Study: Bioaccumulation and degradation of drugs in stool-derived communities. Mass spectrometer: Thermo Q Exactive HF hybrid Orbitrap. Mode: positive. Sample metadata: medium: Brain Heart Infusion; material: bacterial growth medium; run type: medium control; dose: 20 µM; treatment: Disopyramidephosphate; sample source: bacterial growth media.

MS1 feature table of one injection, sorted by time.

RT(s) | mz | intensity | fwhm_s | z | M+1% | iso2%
26 | 88.076 | 8.9e5 | 5 | - | - | -
26 | 418.234 | 8.9e5 | 1 | - | - | -
26 | 135.084 | 8.8e5 | 1 | - | - | -
26 | 173.092 | 8.7e5 | 1 | - | - | -
26 | 311.069 | 8.6e5 | 2 | - | - | -
26 | 182.978 | 8.3e5 | 5 | - | - | -
26 | 201.102 | 8.3e5 | 1 | - | - | -
26 | 247.144 | 8.0e5 | 2 | - | - | -
26 | 208.097 | 7.9e5 | 2 | - | - | -
26 | 219.174 | 7.8e5 | 2 | - | - | -
26 | 235.087 | 7.6e5 | 1 | - | - | -
26 | 122.060 | 7.6e5 | 2 | - | - | -
26 | 317.208 | 7.5e5 | 2 | - | - | -
26 | 193.097 | 7.2e5 | 4 | - | - | -
26 | 205.017 | 7.1e5 | 1 | - | - | -
26 | 464.723 | 7.0e5 | 2 | - | - | -
26 | 286.892 | 6.7e5 | 2 | - | - | -
26 | 160.097 | 6.7e5 | 2 | - | - | -
26 | 364.798 | 6.6e5 | 2 | - | - | -
26 | 182.940 | 6.5e5 | 7 | - | - | -
26 | 384.213 | 6.3e5 | 2 | - | - | -
26 | 221.129 | 6.3e5 | 3 | - | - | -
26 | 237.123 | 6.2e5 | 2 | - | - | -
26 | 196.048 | 5.8e5 | 2 | - | - | -
26 | 206.081 | 5.6e5 | 3 | - | - | -
26 | 200.107 | 5.5e5 | 2 | - | - | -
26 | 109.522 | 5.2e5 | 6 | - | - | -
26 | 357.823 | 4.9e5 | 2 | - | - | -
26 | 235.108 | 4.6e5 | 3 | - | - | -
26 | 233.129 | 4.6e5 | 2 | - | - | -
26 | 250.155 | 4.3e5 | 2 | - | - | -
26 | 152.995 | 4.3e5 | 3 | - | - | -
26 | 251.139 | 4.3e5 | 3 | - | - | -
26 | 236.140 | 4.2e5 | 2 | - | - | -
26 | 203.118 | 4.1e5 | 3 | - | - | -
26 | 205.097 | 4.1e5 | 4 | - | - | -
26 | 243.113 | 4.1e5 | 2 | - | - | -
26 | 259.144 | 4.1e5 | 2 | - | - | -
26 | 99.044 | 4.0e5 | 3 | - | - | -
26 | 176.071 | 3.7e5 | 3 | - | - | -
26 | 101.060 | 3.6e5 | 2 | - | - | -
26 | 290.160 | 3.5e5 | 1 | - | - | -
26 | 92.037 | 3.5e5 | 12 | - | - | -
26 | 231.113 | 3.8e6 | 2 | 1 | 20 | -
26 | 210.113 | 3.1e6 | 3 | - | - | -
26 | 164.071 | 2.6e6 | 7 | - | - | -
26 | 178.086 | 1.7e6 | 2 | - | - | -
26 | 158.081 | 1.6e6 | 3 | - | - | -
26 | 532.011 | 1.5e6 | 1 | - | - | -
26 | 453.308 | 1.5e6 | 2 | - | - | -
26 | 196.133 | 1.4e6 | 3 | - | - | -
26 | 246.862 | 1.3e6 | 2 | - | - | -
26 | 301.212 | 1.3e6 | 2 | - | - | -
26 | 354.239 | 1.1e6 | 2 | - | - | -
26 | 209.129 | 1.1e6 | 9 | - | - | -
26 | 196.097 | 1.1e6 | 8 | - | - | -
26 | 327.918 | 1.0e6 | 2 | - | - | -
26 | 332.911 | 8.0e5 | 2 | - | - | -
26 | 303.904 | 7.5e5 | 3 | - | - | -
26 | 61.281 | 7.4e5 | 1 | - | - | -
26 | 343.058 | 6.9e5 | 2 | - | - | -
26 | 252.171 | 6.4e5 | 2 | - | - | -
26 | 177.102 | 6.1e5 | 4 | - | - | -
26 | 318.792 | 6.0e5 | 2 | - | - | -
26 | 283.165 | 5.6e5 | 2 | - | - | -
26 | 175.087 | 5.6e5 | 4 | - | - | -
26 | 124.039 | 5.5e5 | 2 | - | - | -
26 | 61.282 | 4.9e5 | 1 | - | - | -
26 | 331.223 | 4.6e5 | 3 | - | - | -
26 | 377.207 | 4.6e5 | 1 | - | - | -
26 | 174.076 | 4.6e5 | 3 | - | - | -
26 | 161.071 | 4.2e5 | 3 | - | - | -
26 | 130.065 | 3.9e5 | 2 | - | - | -
26 | 246.113 | 3.8e5 | 3 | - | - | -
26 | 154.123 | 3.8e5 | 3 | - | - | -
26 | 249.135 | 3.5e5 | 1 | - | - | -
26 | 218.102 | 3.3e5 | 2 | - | - | -
27 | 284.140 | 4.8e6 | 2 | - | - | -
27 | 386.080 | 3.7e6 | 3 | 1 | 14 | -
27 | 86.097 | 3.5e6 | 7 | - | - | -
27 | 183.113 | 3.2e6 | 7 | - | - | -
27 | 166.086 | 3.0e6 | 15 | - | - | -
27 | 287.197 | 1.9e6 | 2 | - | - | -
27 | 379.107 | 9.2e5 | 6 | - | - | -
27 | 107.053 | 9.2e5 | 6 | - | - | -
27 | 427.107 | 8.6e5 | 3 | - | - | -
27 | 311.197 | 8.3e5 | 2 | - | - | -
27 | 186.113 | 7.7e5 | 4 | - | - | -
27 | 146.081 | 7.0e5 | 2 | - | - | -
27 | 202.123 | 6.7e5 | 13 | - | - | -
27 | 169.061 | 6.2e5 | 2 | - | - | -
27 | 170.081 | 6.0e5 | 8 | - | - | -
27 | 91.022 | 5.8e5 | 5 | - | - | -
27 | 370.052 | 2.2e6 | 3 | 1 | 18 | -
27 | 130.086 | 1.0e6 | 11 | - | - | -
27 | 160.076 | 7.8e5 | 3 | - | - | -
27 | 306.121 | 5.8e5 | 2 | - | - | -
27 | 126.055 | 5.4e5 | 8 | - | - | -
27 | 326.047 | 4.4e5 | 3 | - | - | -
27 | 107.033 | 4.1e5 | 4 | - | - | -
27 | 220.145 | 3.0e6 | 3 | 1 | 12 | -
27 | 124.076 | 1.9e6 | 3 | - | - | -
27 | 151.087 | 1.7e6 | 8 | - | - | -
27 | 188.093 | 1.5e6 | 3 | - | - | -
27 | 133.076 | 1.5e6 | 2 | - | - | -
27 | 108.081 | 1.2e6 | 2 | - | - | -
27 | 192.113 | 9.0e5 | 2 | - | - | -
27 | 268.051 | 7.3e5 | 2 | - | - | -
27 | 318.887 | 6.3e5 | 3 | - | - | -
27 | 127.087 | 5.5e5 | 3 | - | - | -
27 | 147.984 | 3.7e5 | 4 | - | - | -
28 | 122.097 | 4.4e6 | 3 | - | - | -
28 | 188.074 | 1.5e6 | 7 | - | - | -
28 | 140.107 | 8.8e5 | 2 | - | - | -
28 | 150.058 | 5.0e5 | 13 | - | - | -
28 | 360.023 | 4.1e5 | 2 | - | - | -
28 | 64.016 | 4.1e5 | 7 | - | - | -
28 | 75.100 | 4.0e5 | 6 | - | - | -
28 | 105.954 | 3.6e5 | 6 | - | - | -
28 | 114.092 | 4.8e6 | 6 | 1 | 7 | -
28 | 162.066 | 4.5e6 | 6 | - | - | -
28 | 239.995 | 2.9e6 | 5 | 1 | 10 | 8
28 | 128.071 | 2.6e6 | 9 | - | - | -
28 | 385.926 | 2.2e6 | 3 | 1 | 16 | 14
28 | 192.102 | 1.1e6 | 9 | - | - | -
28 | 198.124 | 7.1e5 | 7 | - | - | -
28 | 300.171 | 7.1e5 | 3 | - | - | -
28 | 427.062 | 6.1e5 | 2 | - | - | -
28 | 286.155 | 5.9e5 | 4 | - | - | -
28 | 282.026 | 4.3e5 | 4 | - | - | -
28 | 283.022 | 4.3e5 | 5 | - | - | -
28 | 218.154 | 3.6e5 | 6 | - | - | -
28 | 410.171 | 3.5e5 | 6 | - | - | -
28 | 160.965 | 3.3e5 | 2 | - | - | -
28 | 255.077 | 2.1e6 | 2 | - | - | -
28 | 233.103 | 1.4e6 | 6 | - | - | -
28 | 61.040 | 1.2e6 | 7 | - | - | -
28 | 172.956 | 6.2e5 | 6 | - | - | -
28 | 74.061 | 5.2e5 | 8 | - | - | -
28 | 147.092 | 4.8e5 | 2 | - | - | -
28 | 379.963 | 3.6e5 | 2 | - | - | -
28 | 383.930 | 3.5e5 | 3 | - | - | -
28 | 327.083 | 3.3e5 | 5 | - | - | -
28 | 185.092 | 3.3e5 | 6 | - | - | -
29 | 201.123 | 7.4e5 | 6 | - | - | -
29 | 258.006 | 3.9e5 | 4 | - | - | -
29 | 230.175 | 7.9e5 | 2 | - | - | -
29 | 228.123 | 7.4e5 | 4 | - | - | -
30 | 140.090 | 2.5e6 | 5 | - | - | -
30 | 354.239 | 1.3e6 | 2 | - | - | -
30 | 194.129 | 1.2e6 | 7 | - | - | -
30 | 327.192 | 9.4e5 | 3 | - | - | -
30 | 315.192 | 9.2e5 | 3 | - | - | -
30 | 442.984 | 5.3e5 | 3 | - | - | -
30 | 239.012 | 4.9e5 | 5 | - | - | -
30 | 265.015 | 4.7e5 | 4 | - | - | -
30 | 158.154 | 4.7e5 | 6 | - | - | -
30 | 281.022 | 3.5e6 | 5 | - | - | -
30 | 326.080 | 2.2e6 | 6 | - | - | -
30 | 155.974 | 2.1e6 | 2 | - | - | -
30 | 301.176 | 1.7e6 | 2 | - | - | -
30 | 340.224 | 1.4e6 | 2 | - | - | -
30 | 199.189 | 1.2e6 | 14 | - | - | -
30 | 171.149 | 9.2e5 | 14 | - | - | -
30 | 216.160 | 9.2e5 | 2 | - | - | -
30 | 206.129 | 8.9e5 | 6 | - | - | -
30 | 297.053 | 8.0e5 | 6 | - | - | -
30 | 342.931 | 7.8e5 | 2 | - | - | -
30 | 264.160 | 7.4e5 | 3 | - | - | -
30 | 214.107 | 6.8e5 | 5 | - | - | -
30 | 384.347 | 6.2e5 | 7 | - | - | -
30 | 173.985 | 6.1e5 | 2 | - | - | -
30 | 156.066 | 5.5e5 | 6 | - | - | -
30 | 367.106 | 4.5e5 | 6 | - | - | -
30 | 214.144 | 4.5e5 | 4 | - | - | -
30 | 163.070 | 4.2e5 | 5 | - | - | -
30 | 341.207 | 3.9e5 | 2 | - | - | -
30 | 305.186 | 3.6e5 | 4 | - | - | -
30 | 262.108 | 3.5e5 | 2 | - | - | -
30 | 458.137 | 3.4e5 | 2 | - | - | -
30 | 215.012 | 3.3e5 | 2 | - | - | -
30 | 86.097 | 3.9e6 | 4 | - | - | -
30 | 121.076 | 1.6e6 | 5 | - | - | -
30 | 303.043 | 1.3e6 | 2 | - | - | -
30 | 407.947 | 7.1e5 | 3 | - | - | -
30 | 680.480 | 4.9e5 | 5 | - | - | -
31 | 124.087 | 3.4e6 | 6 | 1 | 8 | 24
31 | 215.085 | 1.2e6 | 7 | - | - | -
31 | 99.014 | 5.5e5 | 3 | - | - | -
31 | 99.513 | 3.5e5 | 3 | - | - | -
31 | 231.116 | 1.6e6 | 7 | - | - | -
31 | 89.507 | 1.1e6 | 6 | - | - | -
31 | 239.139 | 1.1e6 | 3 | - | - | -
31 | 326.207 | 6.0e5 | 3 | - | - | -
31 | 287.160 | 5.3e5 | 4 | - | - | -
32 | 309.087 | 4.7e6 | 2 | 1 | 16 | -
32 | 257.186 | 3.7e6 | 3 | 1 | 14 | -
32 | 185.129 | 1.8e6 | 4 | - | - | -
32 | 271.202 | 1.7e6 | 3 | - | - | -
32 | 111.021 | 1.7e6 | 4 | - | - | -
32 | 120.081 | 1.1e6 | 11 | - | - | -
32 | 110.522 | 9.3e5 | 4 | - | - | -
32 | 390.239 | 8.4e5 | 2 | - | - | -
32 | 299.160 | 7.1e5 | 4 | - | - | -
32 | 324.192 | 5.8e5 | 3 | - | - | -
32 | 289.176 | 5.0e5 | 4 | - | - | -
32 | 70.066 | 4.1e5 | 13 | - | - | -
32 | 269.150 | 4.1e5 | 9 | - | - | -
32 | 373.962 | 3.6e5 | 2 | - | - | -
32 | 368.090 | 3.4e5 | 2 | - | - | -
32 | 181.097 | 5.0e6 | 5 | 1 | 11 | -
32 | 356.255 | 3.3e6 | 3 | 1 | 16 | -
32 | 144.102 | 2.0e6 | 5 | - | - | -
32 | 236.128 | 1.5e6 | 4 | 1 | 19 | -
32 | 275.139 | 1.2e6 | 5 | - | - | -
32 | 398.229 | 1.1e6 | 2 | - | - | -
32 | 312.064 | 8.5e5 | 2 | - | - | -
32 | 212.128 | 6.8e5 | 2 | - | - | -
32 | 265.155 | 5.8e5 | 3 | - | - | -
32 | 226.107 | 5.5e5 | 4 | - | - | -
32 | 112.018 | 5.2e5 | 5 | - | - | -
32 | 303.010 | 5.0e5 | 2 | - | - | -
32 | 169.097 | 2.6e6 | 2 | - | - | -
32 | 188.128 | 1.8e6 | 3 | - | - | -
32 | 116.071 | 1.7e6 | 16 | - | - | -
32 | 285.144 | 1.5e6 | 3 | - | - | -
32 | 342.239 | 1.1e6 | 3 | - | - | -
32 | 98.060 | 1.1e6 | 5 | - | - | -
32 | 452.183 | 1.1e6 | 2 | - | - | -
32 | 171.113 | 8.3e5 | 2 | - | - | -
32 | 343.223 | 7.7e5 | 2 | - | - | -
32 | 225.123 | 7.1e5 | 5 | - | - | -
32 | 273.145 | 6.5e5 | 3 | - | - | -
32 | 279.170 | 6.1e5 | 3 | - | - | -
32 | 241.118 | 4.9e5 | 4 | - | - | -
32 | 223.108 | 4.8e5 | 4 | - | - | -
32 | 475.259 | 4.6e5 | 2 | - | - | -
32 | 313.176 | 3.6e5 | 5 | - | - | -
32 | 141.102 | 3.5e5 | 4 | - | - | -
32 | 289.158 | 3.4e5 | 3 | - | - | -
33 | 384.213 | 4.3e6 | 3 | 1 | 23 | -
33 | 169.061 | 1.8e6 | 2 | - | - | -
33 | 301.212 | 1.8e6 | 2 | - | - | -
33 | 152.034 | 1.6e6 | 2 | - | - | -
33 | 230.139 | 1.4e6 | 4 | - | - | -
33 | 172.097 | 1.4e6 | 5 | - | - | -
33 | 227.011 | 1.4e6 | 2 | - | - | -
33 | 243.170 | 1.0e6 | 3 | - | - | -
33 | 398.265 | 8.7e5 | 2 | - | - | -
33 | 116.082 | 8.1e5 | 2 | - | - | -
33 | 218.976 | 6.5e5 | 1 | - | - | -
33 | 321.181 | 5.2e5 | 2 | - | - | -
33 | 410.229 | 5.0e5 | 2 | - | - | -
33 | 229.155 | 4.7e5 | 3 | - | - | -
33 | 271.108 | 4.0e5 | 2 | - | - | -
33 | 281.150 | 3.9e5 | 3 | - | - | -
33 | 329.207 | 3.8e5 | 2 | - | - | -
33 | 117.006 | 4.6e6 | 2 | - | - | -
33 | 128.514 | 4.6e6 | 1 | - | - | -
33 | 79.008 | 3.9e6 | 1 | - | - | -
33 | 196.957 | 3.3e6 | 3 | - | - | -
33 | 217.977 | 3.0e6 | 2 | - | - | -
33 | 167.082 | 1.7e6 | 2 | - | - | -
33 | 155.082 | 1.7e6 | 4 | - | - | -
33 | 199.144 | 1.1e6 | 2 | - | - | -
33 | 233.988 | 7.9e5 | 3 | - | - | -
33 | 406.195 | 6.7e5 | 2 | - | - | -
33 | 402.075 | 6.5e5 | 2 | - | - | -
33 | 300.134 | 6.3e5 | 3 | - | - | -
33 | 130.967 | 5.9e5 | 2 | - | - | -
34 | 319.186 | 3.3e6 | 3 | - | - | -
34 | 175.983 | 3.0e6 | 5 | - | - | -
34 | 158.063 | 2.7e6 | 5 | - | - | -
34 | 112.076 | 2.0e6 | 4 | - | - | -
34 | 453.307 | 1.7e6 | 3 | - | - | -
34 | 176.951 | 1.6e6 | 2 | - | - | -
34 | 232.064 | 1.3e6 | 1 | - | - | -
34 | 308.134 | 8.9e5 | 2 | - | - | -
34 | 300.202 | 7.5e5 | 2 | - | - | -
34 | 126.494 | 5.0e6 | 2 | - | - | -
34 | 252.123 | 4.9e6 | 3 | - | - | -
34 | 135.499 | 4.4e6 | 3 | - | - | -
34 | 147.007 | 3.8e6 | 1 | - | - | -
34 | 365.903 | 3.3e6 | 3 | - | - | -
34 | 97.040 | 2.0e6 | 4 | - | - | -
34 | 324.876 | 1.9e6 | 8 | - | - | -
34 | 212.092 | 1.6e6 | 4 | - | - | -
34 | 223.968 | 1.5e6 | 4 | - | - | -
34 | 182.081 | 1.1e6 | 5 | - | - | -
34 | 164.074 | 7.6e5 | 2 | - | - | -
34 | 134.956 | 2.1e6 | 3 | - | - | -
34 | 278.015 | 1.6e6 | 2 | - | - | -
35 | 157.027 | 4.1e6 | 1 | - | - | -
35 | 159.039 | 3.7e6 | 6 | - | - | -
35 | 402.890 | 3.7e6 | 5 | - | - | -
35 | 143.990 | 1.9e6 | 6 | - | - | -
35 | 165.501 | 3.1e6 | 3 | - | - | -
36 | 373.007 | 2.5e6 | 2 | - | - | -
36 | 246.931 | 2.4e6 | 4 | - | - | -
36 | 183.995 | 1.5e6 | 3 | - | - | -
36 | 81.004 | 2.6e6 | 7 | - | - | -
36 | 65.994 | 2.4e6 | 7 | - | - | -
36 | 194.154 | 2.0e6 | 31 | - | - | -
36 | 273.181 | 2.0e6 | 8 | - | - | -
36 | 157.588 | 1.7e6 | 3 | - | - | -
37 | 161.027 | 2.4e6 | 4 | - | - | -
37 | 260.956 | 1.6e6 | 4 | - | - | -
37 | 62.990 | 3.8e6 | 6 | - | - | -
37 | 63.007 | 3.0e6 | 7 | - | - | -
38 | 62.019 | 3.8e6 | 7 | - | - | -
38 | 162.077 | 3.0e6 | 5 | - | - | -
38 | 83.017 | 2.1e6 | 5 | - | - | -
38 | 168.102 | 1.5e6 | 4 | - | - | -
38 | 154.086 | 3.7e6 | 15 | - | - | -
38 | 115.050 | 1.9e6 | 5 | - | - | -
38 | 259.165 | 1.6e6 | 5 | - | - | -
39 | 124.076 | 4.4e6 | 5 | - | - | -
39 | 146.060 | 3.0e6 | 4 | - | - | -
39 | 160.097 | 2.9e6 | 2 | - | - | -
39 | 157.044 | 3.1e6 | 7 | - | - | -
39 | 204.123 | 2.2e6 | 3 | - | - | -
39 | 181.097 | 2.0e6 | 5 | - | - | -
39 | 255.963 | 2.0e6 | 8 | - | - | -
39 | 453.307 | 1.8e6 | 3 | - | - | -
39 | 274.184 | 1.3e6 | 3 | - | - | -
39 | 223.968 | 1.0e6 | 5 | - | - | -
40 | 305.171 | 3.2e6 | 11 | - | - | -
40 | 134.956 | 1.3e6 | 7 | - | - | -
41 | 138.091 | 4.0e6 | 7 | - | - | -
41 | 339.137 | 2.7e6 | 3 | - | - | -
41 | 301.118 | 9.3e5 | 3 | - | - | -
41 | 186.076 | 1.5e6 | 4 | - | - | -
41 | 108.045 | 1.4e6 | 5 | - | - | -
41 | 135.055 | 9.0e5 | 4 | - | - | -
41 | 220.976 | 1.5e6 | 10 | - | - | -
41 | 221.968 | 1.2e6 | 8 | - | - | -
41 | 81.031 | 1.1e6 | 2 | - | - | -
41 | 313.144 | 8.3e5 | 9 | - | - | -
42 | 188.092 | 1.3e6 | 5 | - | - | -
42 | 104.071 | 1.3e6 | 4 | - | - | -
42 | 204.087 | 1.0e6 | 3 | - | - | -
42 | 108.001 | 9.2e5 | 4 | - | - | -
42 | 241.082 | 8.9e5 | 2 | - | - | -
42 | 111.092 | 7.8e5 | 8 | - | - | -
42 | 128.514 | 2.6e6 | 6 | - | - | -
42 | 217.977 | 2.2e6 | 9 | - | - | -
42 | 421.244 | 1.1e6 | 4 | - | - | -
42 | 233.095 | 7.0e5 | 4 | - | - | -
42 | 299.033 | 6.4e5 | 2 | - | - | -
42 | 209.944 | 5.9e5 | 5 | - | - | -
42 | 201.976 | 5.1e5 | 2 | - | - | -
43 | 227.139 | 4.4e6 | 6 | 1 | 14 | -
43 | 117.006 | 2.9e6 | 5 | - | - | -
43 | 149.071 | 2.6e6 | 5 | - | - | -
43 | 207.186 | 2.4e6 | 4 | - | - | -
43 | 172.097 | 1.2e6 | 5 | - | - | -
43 | 260.999 | 7.4e5 | 2 | - | - | -
43 | 328.223 | 7.1e5 | 2 | - | - | -
43 | 194.081 | 4.5e5 | 5 | - | - | -
43 | 184.116 | 4.1e5 | 2 | - | - | -
43 | 208.097 | 1.2e6 | 4 | - | - | -
43 | 195.113 | 4.9e5 | 4 | - | - | -
43 | 128.071 | 2.5e6 | 4 | - | - | -
43 | 199.975 | 1.2e6 | 4 | - | - | -
43 | 236.095 | 1.0e6 | 3 | - | - | -
43 | 368.903 | 6.3e5 | 3 | - | - | -
43 | 150.058 | 5.4e5 | 3 | - | - | -
43 | 222.972 | 5.2e5 | 2 | - | - | -
43 | 282.145 | 4.2e5 | 3 | - | - | -
44 | 173.129 | 4.8e6 | 5 | - | - | -
44 | 168.063 | 3.1e6 | 2 | - | - | -
44 | 229.155 | 1.7e6 | 6 | - | - | -
44 | 263.999 | 1.7e6 | 2 | - | - | -
44 | 201.123 | 1.6e6 | 5 | - | - | -
44 | 331.915 | 8.8e5 | 4 | - | - | -
44 | 296.033 | 7.3e5 | 1 | - | - | -
44 | 228.158 | 7.0e5 | 6 | - | - | -
44 | 301.176 | 6.1e5 | 2 | - | - | -
44 | 122.097 | 3.7e6 | 4 | - | - | -
44 | 114.055 | 2.5e6 | 4 | - | - | -
44 | 241.170 | 1.5e6 | 3 | - | - | -
44 | 370.234 | 1.3e6 | 7 | - | - | -
44 | 213.102 | 1.3e6 | 3 | - | - | -
44 | 309.156 | 1.3e6 | 5 | - | - | -
44 | 120.081 | 1.1e6 | 14 | - | - | -
44 | 511.256 | 1.0e6 | 6 | 1 | 35 | -
44 | 296.069 | 7.5e5 | 3 | - | - | -
44 | 223.988 | 7.0e5 | 11 | - | - | -
44 | 231.134 | 6.7e5 | 5 | - | - | -
44 | 227.011 | 6.2e5 | 2 | - | - | -
44 | 237.123 | 5.8e5 | 6 | - | - | -
44 | 350.150 | 5.8e5 | 3 | - | - | -
44 | 338.342 | 4.8e5 | 5 | - | - | -
44 | 103.956 | 4.1e5 | 5 | - | - | -
44 | 200.092 | 4.0e5 | 6 | - | - | -
45 | 301.048 | 9.9e5 | 2 | - | - | -
45 | 111.021 | 9.4e5 | 11 | - | - | -
45 | 342.075 | 9.0e5 | 4 | - | - | -
45 | 163.087 | 5.0e5 | 6 | - | - | -
45 | 241.155 | 4.2e5 | 4 | - | - | -
